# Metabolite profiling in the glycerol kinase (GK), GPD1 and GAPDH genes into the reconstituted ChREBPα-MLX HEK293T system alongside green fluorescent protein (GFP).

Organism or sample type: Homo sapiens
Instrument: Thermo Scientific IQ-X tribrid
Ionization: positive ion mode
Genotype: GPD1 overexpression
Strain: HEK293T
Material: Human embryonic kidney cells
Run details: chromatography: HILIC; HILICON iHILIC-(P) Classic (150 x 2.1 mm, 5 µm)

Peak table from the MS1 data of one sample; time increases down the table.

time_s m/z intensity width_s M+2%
615 969.338 3.3e4 9 -
617 205.155 6.0e5 13 -
618 188.116 1.3e5 8 -
618 775.213 6.0e4 8 -
618 383.129 5.6e4 11 -
620 162.113 1.9e5 9 -
620 171.138 1.8e5 380 -
620 99.055 1.7e5 314 -
620 250.051 1.6e5 14 -
620 194.118 1.3e5 182 -
620 375.225 9.3e4 8 -
620 349.119 8.3e4 35 -
620 117.066 6.2e4 142 -
620 266.056 6.1e4 13 -
620 609.940 5.6e4 8 -
620 587.971 4.8e4 6 -
620 250.082 4.7e4 13 -
620 234.077 4.5e4 13 -
620 290.241 4.2e4 199 -
620 240.160 3.3e4 132 -
620 845.227 3.3e4 32 -
621 76.076 9.8e4 11 -
621 243.027 4.8e4 9 -
621 788.946 4.6e4 19 -
621 251.176 3.3e4 11 -
626 251.167 6.7e4 24 -
626 344.050 6.4e4 6 -
626 101.107 3.9e4 30 -
628 306.094 3.4e5 8 -
628 322.994 1.9e5 8 -
628 263.088 7.7e4 8 -
628 248.077 5.6e4 13 -
628 378.960 4.4e4 13 -
628 681.001 4.1e4 10 -
629 845.959 7.4e4 8 23
629 204.033 7.1e4 11 -
629 823.989 6.7e4 8 -
629 186.022 6.0e4 8 -
629 232.028 4.0e4 10 -
631 523.973 6.2e4 11 -
631 522.989 6.0e4 10 -
631 223.083 5.2e4 11 -
631 358.031 3.9e4 10 -
631 543.918 3.8e4 11 -
631 988.948 3.4e4 6 -
632 341.004 3.6e5 11 -
632 112.051 2.9e5 13 -
632 258.663 9.9e4 13 -
632 521.947 5.1e4 11 -
636 285.198 7.0e4 14 -
636 266.056 5.0e4 22 -
637 424.103 5.4e5 8 -
637 387.261 4.6e4 13 -
637 234.077 4.5e4 21 -
637 250.082 4.1e4 22 -
637 504.069 3.7e4 6 -
637 462.059 3.5e4 8 -
639 164.128 2.7e5 14 -
639 353.004 3.5e4 8 -
645 598.069 4.3e5 8 -
645 364.204 2.9e5 8 -
645 102.128 2.2e5 182 -
645 162.113 2.2e5 11 -
645 208.170 1.7e5 318 -
645 618.998 1.5e5 8 -
645 306.078 1.3e5 17 -
645 95.061 1.1e5 311 -
645 422.037 1.1e5 8 -
645 603.024 9.9e4 8 -
645 581.043 9.1e4 6 -
645 146.118 8.5e4 11 -
645 309.166 7.8e4 19 -
645 150.055 7.5e4 177 -
645 306.265 7.2e4 243 -
645 640.980 5.4e4 8 -
645 397.166 4.1e4 17 -
645 166.098 3.9e4 134 -
645 185.092 3.8e4 304 -
645 845.084 3.8e4 22 -
645 656.954 3.7e4 8 -
645 246.134 3.3e4 16 -
647 88.076 1.4e5 315 -
647 149.024 4.3e4 314 -
647 192.123 3.3e4 14 -
648 206.141 4.4e4 11 -
648 160.902 3.8e4 17 -
650 188.176 1.6e5 22 -
651 406.147 3.5e4 10 -
653 484.054 3.3e4 8 -
655 392.131 3.5e4 10 -
656 390.960 5.1e4 11 -
656 583.926 4.1e4 11 -
658 563.979 6.2e5 10 14
658 545.969 5.8e5 10 17
658 162.113 1.6e5 13 -
658 561.953 8.4e4 11 -
658 562.995 6.9e4 8 -
658 643.945 4.1e4 13 -
658 152.057 3.9e4 11 -
658 586.995 3.4e4 10 -
